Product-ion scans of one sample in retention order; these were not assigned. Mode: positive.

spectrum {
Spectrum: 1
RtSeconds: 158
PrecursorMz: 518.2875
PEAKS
70.0673[41%]; 84.0830[14%];
98.0623[14%]; 115.0892[9%];
126.0576[27%]; 127.0892[33%];
129.1051[82%]; 147.0796[22%];
155.0847[35%]; 167.1216[15%];
186.1276[41%]; 195.1169[23%];
198.1279[10%]; 226.1232[61%];
227.1204[9%]; 229.0977[10%];
243.1503[10%]; 244.1341[100%];
245.1363[13%]; 252.1394[11%];
266.1191[11%]; 283.1455[38%];
283.1819[71%]; 284.1847[13%];
312.1831[11%]; 340.1681[13%];
351.6702[9%]; 360.1837[13%];
366.2202[13%]; 368.6972[9%];
380.2361[74%]; 381.2383[17%];
408.7113[10%]; 414.2177[9%];
454.2490[9%]; 477.2897[16%]
}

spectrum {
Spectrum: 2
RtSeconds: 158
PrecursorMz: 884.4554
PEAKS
147.0795[14%]; 157.1007[25%];
185.0960[18%]; 227.1084[3%];
244.1338[100%]; 245.1365[12%];
264.1391[3%]; 283.1813[8%];
354.1844[5%]; 372.1936[3%];
380.2363[12%]; 467.2696[10%];
468.2713[3%]; 692.3833[5%];
707.3760[3%]; 749.4034[5%];
762.8925[10%]; 763.3939[8%];
763.8940[4%]; 792.4117[6%];
792.9152[6%]; 840.9391[4%];
841.4402[3%]; 875.9432[6%];
876.4467[6%]; 884.4553[93%]
}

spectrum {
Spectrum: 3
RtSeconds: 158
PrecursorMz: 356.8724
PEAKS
70.0672[55%]; 71.0695[4%];
84.0831[8%]; 86.0989[4%];
98.0626[21%]; 110.0738[26%];
120.0834[10%]; 126.0575[23%];
127.0894[48%]; 128.0923[4%];
129.1052[58%]; 130.0524[16%];
130.1082[4%]; 138.0589[4%];
147.0794[33%]; 148.0830[3%];
151.1281[3%]; 155.0844[100%];
156.0874[7%]; 161.1029[10%];
167.1214[18%]; 177.1037[6%];
186.1271[30%]; 195.1163[30%];
196.1173[3%]; 224.1433[16%];
227.1068[11%]; 244.1339[75%];
245.1364[11%]; 252.1387[61%];
253.1422[9%]; 254.1649[9%];
283.1805[18%]; 321.1969[5%];
349.1928[43%]; 350.1965[9%]
}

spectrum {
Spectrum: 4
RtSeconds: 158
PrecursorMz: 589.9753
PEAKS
70.0672[46%]; 84.0470[9%];
84.0832[10%]; 98.0625[11%];
101.0738[9%]; 115.0889[14%];
126.0577[25%]; 127.0894[76%];
129.1051[48%]; 130.0526[11%];
147.0797[37%]; 155.0848[77%];
157.1005[59%]; 158.1017[7%];
167.1212[9%]; 185.0958[24%];
186.1272[15%]; 195.1168[20%];
198.1275[17%]; 209.0967[8%];
226.1234[46%]; 227.1087[13%];
244.1339[100%]; 245.1351[14%];
252.1392[18%]; 266.1187[15%];
283.1460[27%]; 283.1823[33%];
311.1425[7%]; 323.1783[13%];
366.2184[8%]; 380.2352[37%];
390.2528[13%]; 477.2866[9%];
562.3021[9%]; 568.2925[8%]
}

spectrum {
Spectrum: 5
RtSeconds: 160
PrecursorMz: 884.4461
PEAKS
70.0666[4%]; 126.0561[5%];
129.1039[4%]; 147.0779[16%];
155.0829[4%]; 157.0984[24%];
185.0938[19%]; 204.0887[3%];
227.1060[3%]; 244.1313[100%];
245.1344[13%]; 264.1366[4%];
282.1472[3%]; 283.1775[9%];
354.1798[5%]; 355.1676[3%];
380.2323[13%]; 467.2643[11%];
662.3655[3%]; 692.3750[4%];
749.3984[5%]; 762.8858[9%];
763.3862[7%]; 763.8884[4%];
792.4011[6%]; 792.9042[5%];
875.9357[4%]; 876.4343[5%];
884.4468[82%]
}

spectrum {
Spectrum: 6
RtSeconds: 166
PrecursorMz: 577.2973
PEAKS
70.0646[14%]; 98.0588[7%];
115.0852[3%]; 126.0530[14%];
127.0846[70%]; 128.0874[6%];
155.0790[100%]; 156.0820[10%];
167.1154[7%]; 195.1098[13%];
198.1208[4%]; 213.1203[10%];
224.1354[4%]; 226.1149[10%];
252.1297[24%]; 253.1323[4%];
283.1350[4%]; 341.1749[4%];
349.1808[11%]; 354.6861[11%];
355.1887[5%]; 403.2115[25%];
403.7133[13%]; 404.2144[3%];
451.7375[16%]; 452.2382[9%];
454.2314[5%]; 479.2276[5%];
483.2576[5%]; 487.2547[5%];
496.2531[4%]; 500.2618[28%];
500.7634[18%]; 501.2646[5%];
551.2830[8%]; 577.2936[6%]
}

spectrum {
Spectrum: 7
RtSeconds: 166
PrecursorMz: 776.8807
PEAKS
70.0647[19%]; 84.0438[10%];
126.0529[33%]; 127.0849[35%];
129.1003[22%]; 147.0738[11%];
155.0790[58%]; 167.1158[10%];
186.1210[10%]; 195.1102[18%];
204.0835[16%]; 226.1144[31%];
229.0892[29%]; 243.1052[10%];
244.1250[100%]; 245.1256[15%];
246.1156[34%]; 252.1291[16%];
266.1082[12%]; 283.1353[24%];
283.1715[24%]; 340.1200[15%];
357.1450[26%]; 380.2215[40%];
457.7491[11%]; 477.2713[26%];
526.2878[17%]; 574.3237[20%];
598.8133[37%]; 599.3135[25%];
623.3389[33%]; 624.3392[14%];
639.2715[15%]; 720.3892[33%];
721.3914[16%]; 776.8793[63%]
}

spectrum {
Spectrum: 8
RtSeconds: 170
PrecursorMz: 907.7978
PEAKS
70.0659[9%]; 126.0550[10%];
127.0864[8%]; 129.1025[8%];
147.0768[8%]; 155.0815[15%];
157.0970[28%]; 185.0916[19%];
195.1120[10%]; 226.1187[16%];
244.1289[70%]; 245.1312[10%];
252.1342[8%]; 283.1398[15%];
283.1763[19%]; 360.7048[7%];
380.2279[35%]; 381.2322[9%];
409.2302[9%]; 457.7573[20%];
458.2584[10%]; 467.2596[9%];
477.2797[15%]; 526.2955[10%];
574.3330[10%]; 598.8214[24%];
599.3236[17%]; 623.3486[18%];
720.4001[24%]; 721.4049[9%];
762.8770[13%]; 763.3770[10%];
817.4525[18%]; 818.4547[9%];
846.4375[7%]; 907.7969[100%]
}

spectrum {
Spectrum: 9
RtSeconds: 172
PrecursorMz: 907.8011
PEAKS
70.0660[12%]; 126.0552[12%];
127.0871[11%]; 129.1028[10%];
147.0769[11%]; 155.0820[20%];
157.0977[40%]; 185.0928[27%];
195.1138[9%]; 226.1194[20%];
244.1297[95%]; 245.1318[12%];
252.1348[9%]; 283.1407[18%];
283.1769[23%]; 380.2296[48%];
381.2330[10%]; 409.2314[11%];
457.7585[23%]; 458.2600[12%];
467.2596[11%]; 477.2802[18%];
526.2980[11%]; 574.3319[13%];
598.8245[30%]; 599.3250[20%];
623.3500[26%]; 624.3536[9%];
720.4024[28%]; 721.4046[11%];
762.8802[15%]; 763.3824[13%];
817.4540[20%]; 818.4567[11%];
904.4501[8%]; 907.7998[100%]
}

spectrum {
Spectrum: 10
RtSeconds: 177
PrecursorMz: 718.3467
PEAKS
70.0647[54%]; 101.0694[18%];
115.0848[31%]; 126.0529[27%];
127.0841[47%]; 129.0998[30%];
155.0788[66%]; 157.0945[32%];
167.0788[42%]; 185.0887[33%];
195.1093[21%]; 198.1199[32%];
226.1143[100%]; 227.1177[18%];
243.1400[18%]; 244.1262[17%];
252.1299[21%]; 266.1081[19%];
266.1446[52%]; 283.1349[41%];
283.1708[23%]; 284.1549[55%];
297.1497[17%]; 323.1652[19%];
354.1699[24%]; 365.1389[28%];
380.1894[18%]; 380.2197[30%];
383.1483[28%]; 397.2369[19%];
464.2037[17%]; 482.2137[57%];
483.2198[19%]; 500.2254[25%];
502.2761[34%]; 613.3071[24%]
}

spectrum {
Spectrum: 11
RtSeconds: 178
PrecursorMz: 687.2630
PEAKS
86.0928[6%]; 133.0545[17%];
136.0693[100%]; 137.0729[9%];
155.0738[3%]; 226.1077[7%];
230.0657[5%]; 231.0502[8%];
233.0810[5%]; 248.0753[28%];
249.1478[80%]; 250.1509[14%];
251.0905[15%]; 277.1410[54%];
278.1440[9%]; 279.0837[28%];
280.0868[5%]; 392.1606[5%];
393.1214[6%]; 394.1068[5%];
411.1299[27%]; 412.1331[6%];
440.1963[6%]; 555.2158[6%];
687.2614[9%]
}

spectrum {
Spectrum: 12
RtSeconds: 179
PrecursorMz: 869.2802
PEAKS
70.0626[32%]; 101.0665[11%];
115.0817[25%]; 126.0493[12%];
127.0810[15%]; 129.0965[22%];
155.0743[27%]; 157.0898[63%];
169.0890[8%]; 185.0831[32%];
186.1145[15%]; 195.1031[15%];
198.1144[23%]; 226.1078[100%];
227.1105[10%]; 243.1332[13%];
244.1171[14%]; 252.1220[10%];
266.1371[8%]; 283.1272[18%];
283.1624[20%]; 297.1411[24%];
323.1559[11%]; 337.1339[23%];
341.1652[19%]; 354.1593[36%];
354.1943[14%]; 355.1619[7%];
380.1777[11%]; 380.2091[20%];
451.2431[33%]; 452.2469[11%];
477.2261[8%]; 662.3289[8%];
804.1333[8%]; 804.3840[8%]
}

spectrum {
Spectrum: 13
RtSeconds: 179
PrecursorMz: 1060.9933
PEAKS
70.0621[14%]; 115.0824[9%];
126.0485[11%]; 127.0806[48%];
155.0739[100%]; 195.1035[11%];
198.1137[11%]; 213.1130[12%];
226.1075[56%]; 243.1332[9%];
244.1176[38%]; 252.1215[34%];
266.1377[9%]; 283.1256[21%];
297.1400[21%]; 323.1562[10%];
341.1655[12%]; 349.1700[14%];
354.1607[44%]; 380.2079[17%];
451.2080[19%]; 451.2422[30%];
452.2424[9%]; 626.6288[12%];
687.2661[12%]; 725.6724[12%];
939.4379[14%]; 939.9396[13%];
973.1321[20%]; 973.4709[15%];
973.8047[10%]; 1022.2239[13%];
1022.4704[13%]; 1022.7325[11%];
1022.9727[10%]; 1060.9917[69%]
}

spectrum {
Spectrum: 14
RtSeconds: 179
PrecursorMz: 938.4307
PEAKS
70.0623[31%]; 115.0818[20%];
126.0488[16%]; 127.0806[48%];
136.0690[11%]; 155.0743[80%];
157.0897[27%]; 169.0882[14%];
185.0832[16%]; 195.1032[17%];
198.1140[21%]; 226.1076[100%];
227.1121[17%]; 243.1332[16%];
244.1185[17%]; 252.1235[20%];
266.1031[13%]; 283.1271[32%];
283.1627[11%]; 297.1408[35%];
337.1342[20%]; 354.1591[36%];
380.2086[23%]; 411.1303[11%];
451.2063[13%]; 687.2620[12%];
786.0433[32%]; 786.3755[43%];
786.7110[33%]; 787.0478[11%];
884.7573[29%]; 885.0880[43%];
885.4225[35%]; 885.7579[19%];
900.1703[11%]; 938.4328[26%]
}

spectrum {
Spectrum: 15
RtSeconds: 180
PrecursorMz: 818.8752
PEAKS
70.0627[28%]; 101.0662[11%];
115.0813[23%]; 126.0492[11%];
127.0806[34%]; 155.0741[55%];
195.1032[11%]; 198.1146[25%];
226.1077[100%]; 227.1107[15%];
243.1336[14%]; 244.1186[12%];
252.1225[22%]; 283.1263[15%];
297.1416[35%]; 323.1554[12%];
337.1336[18%]; 349.1679[11%];
354.1597[39%]; 380.1731[13%];
451.2064[17%]; 494.2171[10%];
591.2574[11%]; 626.6300[59%];
626.9634[59%]; 627.2982[33%];
627.6300[12%]; 714.3381[16%];
714.8392[12%]; 725.3410[11%];
725.6746[14%]; 726.0084[10%];
745.3242[20%]; 786.0435[19%];
786.3749[20%]; 786.7125[12%]
}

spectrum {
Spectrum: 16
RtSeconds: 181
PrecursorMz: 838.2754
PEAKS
70.0651[37%]; 115.0853[27%];
126.0538[21%]; 127.0853[35%];
129.1009[18%]; 155.0797[70%];
157.0954[51%]; 167.1156[17%];
183.1470[20%]; 185.0899[25%];
186.1214[18%]; 195.1100[27%];
198.1213[20%]; 226.1156[100%];
227.1169[14%]; 243.1427[16%];
244.1261[26%]; 252.1314[30%];
283.1362[21%]; 283.1719[15%];
297.1516[23%]; 337.1459[24%];
341.1773[41%]; 349.1819[21%];
354.1724[44%]; 354.2083[20%];
380.2219[19%]; 451.2599[47%];
514.2443[22%]; 548.3098[21%];
674.3153[14%]; 738.6300[15%];
738.8815[22%]; 739.1316[18%];
828.9246[16%]; 829.4249[14%]
}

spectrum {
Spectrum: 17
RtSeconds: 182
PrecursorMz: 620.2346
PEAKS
70.0678[49%]; 84.0466[46%];
86.0987[100%]; 115.0896[26%];
148.0627[46%]; 155.0846[33%];
169.1003[30%]; 181.0646[45%];
198.0909[29%]; 199.0753[27%];
216.1025[26%]; 226.0854[34%];
226.1226[96%]; 227.0717[38%];
228.1385[28%]; 244.0974[33%];
283.1450[28%]; 294.1509[37%];
301.1570[25%]; 310.1100[24%];
312.1613[38%]; 328.1200[52%];
340.1581[33%]; 345.1447[37%];
354.1819[26%]; 356.1143[24%];
391.1692[30%]; 409.1792[39%];
412.1905[43%]; 444.2165[39%];
477.9980[29%]; 524.2106[25%];
540.0176[64%]; 542.2220[25%];
558.0253[25%]; 559.2471[32%]
}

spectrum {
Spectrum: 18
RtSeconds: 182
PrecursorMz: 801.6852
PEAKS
70.0675[29%]; 98.0630[14%];
101.0731[14%]; 115.0894[20%];
126.0575[30%]; 127.0896[57%];
155.0847[100%]; 167.1215[19%];
183.1526[34%]; 186.1278[16%];
195.1171[32%]; 198.1279[14%];
226.1227[82%]; 243.1497[15%];
252.1392[46%]; 283.1459[14%];
337.1572[18%]; 349.1935[34%];
354.1842[34%]; 354.2190[23%];
423.2248[14%]; 450.2312[18%];
451.2744[54%]; 464.2641[16%];
514.2590[43%]; 514.7612[20%];
520.2673[14%]; 548.3262[24%];
562.7884[18%]; 623.6775[19%];
656.0285[67%]; 656.3622[75%];
656.6973[46%]; 657.0330[20%];
674.3375[30%]; 748.3973[20%]
}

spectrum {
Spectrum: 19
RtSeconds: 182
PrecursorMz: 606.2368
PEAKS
70.0673[73%]; 84.0467[44%];
86.0985[65%]; 115.0896[33%];
126.0569[50%]; 127.0891[42%];
129.1057[33%]; 141.1060[28%];
148.0632[24%]; 155.0856[37%];
173.1299[29%]; 186.1269[22%];
198.0916[25%]; 198.1270[45%];
199.0744[29%]; 213.1266[23%];
226.0871[34%]; 226.1235[100%];
243.1517[27%]; 244.0955[24%];
244.1328[38%]; 266.1549[42%];
283.1440[42%]; 301.1566[25%];
310.1080[24%]; 328.1240[31%];
337.1580[27%]; 345.1497[25%];
354.1828[23%]; 381.1884[34%];
412.1853[32%]; 451.2724[22%];
520.8008[92%]; 521.2994[52%];
555.2540[24%]; 559.2431[25%]
}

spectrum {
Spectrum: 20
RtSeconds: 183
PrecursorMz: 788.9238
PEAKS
70.0670[21%]; 101.0730[10%];
115.0890[23%]; 126.0575[16%];
127.0893[47%]; 129.1055[14%];
155.0846[66%]; 169.1004[16%];
186.1268[14%]; 195.1169[16%];
198.1280[25%]; 213.1272[14%];
226.1233[100%]; 227.1264[12%];
243.1495[15%]; 244.1344[23%];
252.1380[26%]; 266.1544[10%];
283.1462[15%]; 297.1621[38%];
323.1762[13%]; 337.1572[15%];
349.1930[22%]; 354.1840[25%];
354.2186[15%]; 415.7379[11%];
451.2742[43%]; 452.2746[13%];
500.2789[10%]; 610.3416[31%];
610.6751[27%]; 611.0099[15%];
611.3406[10%]; 674.3395[16%];
708.3901[19%]; 709.3937[21%]
}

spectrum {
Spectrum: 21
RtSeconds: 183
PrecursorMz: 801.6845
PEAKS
70.0673[34%]; 98.0625[18%];
115.0893[22%]; 126.0576[42%];
127.0893[66%]; 129.1048[19%];
155.0845[100%]; 183.1529[40%];
186.1275[18%]; 195.1163[37%];
198.1275[16%]; 226.1229[77%];
244.1336[20%]; 252.1385[48%];
337.1585[18%]; 349.1929[41%];
354.1837[38%]; 354.2200[28%];
394.7120[18%]; 423.2131[16%];
450.2295[21%]; 451.2737[58%];
464.2641[19%]; 514.2590[46%];
514.7596[30%]; 520.2682[21%];
548.3286[29%]; 562.7852[16%];
623.6765[20%]; 624.0109[16%];
656.0272[78%]; 656.3621[91%];
656.6968[52%]; 657.0290[23%];
674.3353[32%]; 748.3963[26%]
}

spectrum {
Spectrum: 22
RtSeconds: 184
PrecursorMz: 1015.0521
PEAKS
126.0569[3%]; 127.0895[17%];
147.0793[3%]; 155.0848[33%];
195.1173[3%]; 226.1222[11%];
244.1339[23%]; 245.1372[3%];
252.1388[15%]; 253.1418[3%];
297.1608[3%]; 349.1940[7%];
354.1824[8%]; 354.2213[3%];
363.2080[3%]; 389.1887[10%];
429.2531[3%]; 451.2736[9%];
503.2679[3%]; 520.2614[3%];
548.3282[21%]; 549.3306[7%];
632.3132[5%]; 674.3394[5%];
694.4006[6%]; 777.3671[11%];
791.4533[23%]; 792.4546[10%];
937.5129[17%]; 938.0180[14%];
938.5124[7%]; 939.0164[3%];
939.5051[6%]; 940.0064[3%];
1001.5907[4%]; 1015.0519[100%]
}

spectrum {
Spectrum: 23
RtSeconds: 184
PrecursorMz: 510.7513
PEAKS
70.0670[23%]; 84.0466[16%];
101.0735[25%]; 115.0894[16%];
126.0574[6%]; 127.0889[8%];
129.1054[7%]; 130.0520[26%];
136.0782[67%]; 137.0821[6%];
147.0790[59%]; 155.0844[10%];
181.1009[22%]; 198.1272[14%];
208.1131[8%]; 209.0968[15%];
226.1235[66%]; 227.1070[29%];
233.1323[51%]; 234.1343[7%];
244.1337[100%]; 245.1350[16%];
261.1283[34%]; 262.1309[6%];
278.1550[18%]; 292.1354[6%];
311.1644[7%]; 326.1561[5%];
344.1656[4%]; 354.1482[6%];
371.1793[10%]; 372.1671[7%];
389.1883[63%]; 390.1921[16%];
486.2415[19%]; 487.2449[6%]
}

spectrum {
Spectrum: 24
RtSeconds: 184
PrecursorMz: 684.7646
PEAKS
70.0677[33%]; 84.0469[18%];
86.0995[12%]; 101.0737[14%];
115.0886[13%]; 126.0576[19%];
127.0893[55%]; 129.1048[15%];
147.0794[11%]; 148.0635[17%];
155.0845[100%]; 167.1217[18%];
183.1530[16%]; 186.1274[18%];
195.1164[21%]; 226.1227[55%];
244.0967[12%]; 244.1338[53%];
252.1386[33%]; 259.0984[17%];
283.1435[11%]; 299.1775[14%];
347.7034[43%]; 348.2034[12%];
349.1918[18%]; 354.1834[24%];
354.2207[21%]; 396.2306[49%];
396.7309[27%]; 408.1944[11%];
412.1917[12%]; 451.2741[39%];
520.2572[12%]; 548.3287[23%];
597.3506[20%]; 674.3357[12%]
}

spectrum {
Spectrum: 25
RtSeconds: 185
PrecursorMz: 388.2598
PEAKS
84.0812[4%]; 89.0619[100%];
90.0655[9%]; 110.0730[5%];
120.0824[22%]; 121.0863[4%];
129.1049[8%]; 133.0889[94%];
134.0930[5%]; 136.0780[4%];
158.0948[5%]; 175.1232[5%];
177.1149[33%]; 178.1189[3%];
221.1410[3%]; 240.1011[9%];
268.1005[3%]; 275.1079[5%];
288.2056[6%]; 327.2044[5%];
371.2307[6%]
}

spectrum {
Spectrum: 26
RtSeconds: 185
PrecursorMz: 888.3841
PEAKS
133.0636[4%]; 136.0785[17%];
202.0858[54%]; 203.0890[4%];
248.0923[10%]; 249.1647[9%];
277.1593[12%]; 279.1026[8%];
320.1299[6%]; 337.1562[9%];
365.1513[100%]; 366.1539[19%];
367.1567[3%]; 392.1876[5%];
411.1572[21%]; 412.1603[5%];
433.2146[7%]; 450.2411[8%];
461.2104[7%]; 478.2365[44%];
479.2392[12%]; 524.2419[11%];
525.2461[3%]; 555.2521[4%];
596.2811[4%]; 613.3060[6%];
624.2766[4%]; 641.3016[17%];
642.3038[7%]; 687.3074[6%];
756.3302[8%]; 757.3315[4%];
871.3632[3%]; 888.3850[29%]
}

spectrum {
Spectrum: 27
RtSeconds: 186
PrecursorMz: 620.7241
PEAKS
84.0471[18%]; 86.0985[100%];
130.0539[17%]; 148.0631[25%];
181.0643[41%]; 199.0749[19%];
201.1271[28%]; 217.0858[27%];
226.1217[14%]; 227.0690[37%];
229.1215[26%]; 245.0804[65%];
294.1501[25%]; 299.0917[28%];
301.1546[25%]; 310.1076[22%];
312.1596[27%]; 328.1198[40%];
340.1543[34%]; 342.0985[15%];
345.1452[43%]; 356.1161[24%];
360.1093[45%]; 391.1675[18%];
393.9758[17%]; 409.1773[27%];
412.1889[36%]; 427.1877[26%];
444.2137[31%]; 455.1841[37%];
477.9933[20%]; 540.0126[71%];
542.2205[21%]; 545.2280[15%];
558.0237[27%]; 559.2421[30%]
}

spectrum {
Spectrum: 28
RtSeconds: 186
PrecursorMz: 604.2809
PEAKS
70.0669[22%]; 84.0476[12%];
86.0986[19%]; 87.0569[12%];
115.0885[11%]; 119.0510[10%];
126.0579[10%]; 127.0888[14%];
133.0631[44%]; 136.0790[100%];
137.0804[20%]; 155.0844[21%];
169.0992[9%]; 185.0606[11%];
186.1270[9%]; 195.1162[14%];
213.0538[16%]; 226.1216[29%];
230.0822[11%]; 231.0632[21%];
244.1331[22%]; 248.0916[40%];
249.1671[12%]; 279.1007[14%];
283.1427[10%]; 303.1529[22%];
320.1532[9%]; 323.1770[10%];
328.6682[15%]; 354.1869[12%];
407.2131[9%]; 411.1577[16%];
506.8027[13%]; 520.7979[33%];
521.2556[29%]; 521.2989[17%]
}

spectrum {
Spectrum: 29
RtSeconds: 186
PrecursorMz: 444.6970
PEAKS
86.0991[5%]; 87.0570[3%];
88.0419[5%]; 91.0571[4%];
115.0520[12%]; 119.0509[8%];
133.0636[17%]; 136.0777[100%];
137.0809[11%]; 157.0636[18%];
171.0437[4%]; 174.0911[19%];
185.0592[26%]; 188.0711[4%];
202.0855[70%]; 203.0878[7%];
213.0536[6%]; 231.0647[6%];
233.0957[6%]; 249.1643[7%];
250.1218[5%]; 279.1016[5%];
320.1301[10%]; 337.1582[4%];
365.1490[13%]
}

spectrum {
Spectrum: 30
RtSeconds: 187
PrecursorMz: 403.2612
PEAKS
86.0984[45%]; 87.1013[3%];
128.1093[5%]; 136.0781[5%];
173.1315[100%]; 174.1344[9%];
199.1834[4%]; 201.1264[18%];
203.1420[12%]
}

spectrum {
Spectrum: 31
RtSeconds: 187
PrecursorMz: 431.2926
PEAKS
72.0826[9%]; 86.0981[61%];
110.0721[9%]; 112.0900[3%];
130.0526[4%]; 185.1676[100%];
186.1705[14%]; 213.1630[40%];
214.1655[7%]; 219.1365[19%];
225.0998[3%]
}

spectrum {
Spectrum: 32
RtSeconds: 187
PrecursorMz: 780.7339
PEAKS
70.0670[15%]; 101.0737[9%];
115.0891[17%]; 116.0729[10%];
126.0575[12%]; 127.0887[36%];
155.0844[67%]; 198.1274[15%];
213.1269[100%]; 214.1305[13%];
226.1222[76%]; 227.1241[9%];
243.1503[9%]; 252.1389[19%];
266.1545[11%]; 270.1484[30%];
283.1452[28%]; 297.1606[21%];
323.1763[13%]; 337.1556[13%];
340.2026[14%]; 349.1916[10%];
354.1826[28%]; 380.2011[10%];
423.2395[10%]; 451.2371[49%];
452.2381[12%]; 495.2635[30%];
496.2636[8%]; 549.7777[8%];
591.2975[9%]; 676.3508[13%];
733.3708[17%]; 745.3722[17%];
746.3794[8%]; 747.3853[15%]
}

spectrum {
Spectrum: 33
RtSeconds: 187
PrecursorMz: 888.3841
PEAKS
70.0671[12%]; 115.0885[8%];
126.0578[8%]; 127.0888[16%];
133.0634[9%]; 136.0781[31%];
155.0844[26%]; 195.1139[9%];
202.0851[60%]; 213.1275[18%];
226.1231[29%]; 248.0924[8%];
249.1643[14%]; 270.1547[8%];
277.1576[13%]; 279.1017[10%];
283.1431[13%]; 297.1618[11%];
320.1293[9%]; 337.1570[15%];
354.1814[13%]; 365.1507[100%];
366.1493[26%]; 392.1884[10%];
411.1567[28%]; 433.2120[7%];
450.2398[7%]; 451.2333[15%];
478.2349[40%]; 479.2327[12%];
495.2614[8%]; 524.2419[10%];
624.2713[7%]; 641.3041[13%];
886.4172[26%]; 888.3831[29%]
}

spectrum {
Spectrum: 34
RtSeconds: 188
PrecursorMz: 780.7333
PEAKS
70.0673[20%]; 84.0467[15%];
101.0726[11%]; 115.0891[15%];
116.0729[12%]; 126.0569[10%];
127.0895[32%]; 155.0842[78%];
195.1175[9%]; 198.1268[16%];
213.1266[100%]; 214.1294[11%];
226.1221[76%]; 227.1239[9%];
243.1485[10%]; 244.1342[11%];
252.1386[23%]; 266.1172[9%];
266.1541[11%]; 270.1494[26%];
283.1444[24%]; 297.1598[30%];
323.1766[14%]; 337.1564[11%];
340.2028[20%]; 349.1906[13%];
354.1834[33%]; 451.2368[45%];
452.2354[11%]; 495.2632[34%];
496.2676[11%]; 676.3467[12%];
697.8517[10%]; 733.3730[18%];
745.3715[14%]; 747.3887[15%]
}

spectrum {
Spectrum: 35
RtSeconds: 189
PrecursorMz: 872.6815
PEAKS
70.0671[12%]; 101.0729[10%];
115.0893[16%]; 116.0724[10%];
127.0884[31%]; 129.0679[8%];
155.0840[46%]; 198.1280[12%];
213.1272[100%]; 214.1294[11%];
226.1226[78%]; 227.1232[10%];
243.1487[10%]; 252.1403[8%];
266.1186[11%]; 270.1498[28%];
283.1440[31%]; 297.1603[23%];
323.1771[14%]; 337.1538[10%];
340.2024[14%]; 354.1823[38%];
355.1871[9%]; 380.1977[14%];
423.2368[9%]; 451.2360[46%];
452.2401[10%]; 495.2609[48%];
496.2627[8%]; 508.2592[11%];
602.7770[14%]; 637.3052[11%];
676.3470[10%]; 688.3484[9%];
733.3737[12%]; 747.3876[18%]
}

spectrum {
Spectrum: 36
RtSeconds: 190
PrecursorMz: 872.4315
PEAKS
70.0673[22%]; 101.0731[16%];
115.0887[16%]; 126.0575[14%];
127.0892[24%]; 155.0848[52%];
186.0902[9%]; 195.1158[14%];
198.1275[9%]; 213.1266[100%];
214.1301[9%]; 226.1225[79%];
227.1258[11%]; 243.1500[10%];
266.1172[9%]; 266.1540[10%];
270.1501[23%]; 283.1446[34%];
297.1610[20%]; 323.1761[18%];
337.1537[14%]; 340.2025[11%];
354.1833[35%]; 380.1969[18%];
423.2403[10%]; 451.2359[43%];
494.2423[10%]; 495.2615[48%];
496.2679[9%]; 602.7785[12%];
637.2997[11%]; 676.3519[9%];
688.3516[13%]; 733.3634[10%];
747.3892[16%]; 748.3912[9%]
}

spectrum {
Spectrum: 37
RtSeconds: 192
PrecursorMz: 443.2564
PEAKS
70.0668[19%]; 127.0895[6%];
142.0885[11%]; 183.1526[4%];
187.1113[37%]; 188.1142[4%];
229.1584[100%]; 230.1615[13%]
}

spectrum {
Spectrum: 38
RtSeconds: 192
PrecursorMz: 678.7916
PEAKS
70.0675[43%]; 86.0992[25%];
98.0611[20%]; 101.0729[18%];
115.0876[18%]; 126.0579[35%];
127.0884[83%]; 129.1048[24%];
147.0800[28%]; 155.0847[100%];
183.1529[24%]; 186.1274[25%];
195.1167[59%]; 226.1225[42%];
228.1391[18%]; 244.1335[73%];
252.1373[32%]; 266.1185[22%];
337.1595[35%]; 341.1865[48%];
347.7036[22%]; 349.1926[30%];
354.1838[21%]; 354.2182[34%];
395.2129[22%]; 396.2308[34%];
396.7322[21%]; 415.7350[26%];
416.2361[20%]; 423.2060[20%];
451.2720[44%]; 464.2564[25%];
514.2565[22%]; 548.3311[26%];
597.3357[20%]; 674.3358[28%]
}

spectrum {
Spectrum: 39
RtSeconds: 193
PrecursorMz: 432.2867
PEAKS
70.0664[6%]; 87.0454[5%];
89.0621[100%]; 90.0640[6%];
110.0733[5%]; 119.0524[5%];
120.0833[11%]; 133.0882[92%];
134.0908[7%]; 136.0782[62%];
166.0892[27%]; 177.1149[33%];
181.1180[4%]; 192.1046[34%];
193.1081[4%]; 195.1162[13%];
202.0887[6%]; 203.1211[3%];
221.1376[5%]; 231.1216[3%];
237.1284[17%]; 265.1215[6%];
267.1370[10%]; 268.1385[4%];
292.1724[4%]; 361.2306[4%];
371.2344[6%]; 389.2224[5%];
415.2574[9%]
}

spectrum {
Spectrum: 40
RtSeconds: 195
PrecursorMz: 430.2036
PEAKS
91.0570[6%]; 119.0512[6%];
120.0839[15%]; 136.0783[100%];
137.0819[16%]; 166.0896[26%];
175.0887[6%]; 192.1056[48%];
193.1082[7%]; 202.0879[5%];
221.1314[3%]; 237.1273[19%];
238.1329[3%]; 267.1376[12%]
}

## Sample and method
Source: Homo sapiens
MS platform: maXis
Extract: methanol
Time: time point 7
Material: saliva
Dataset: SEED - Saliva Metabolomics
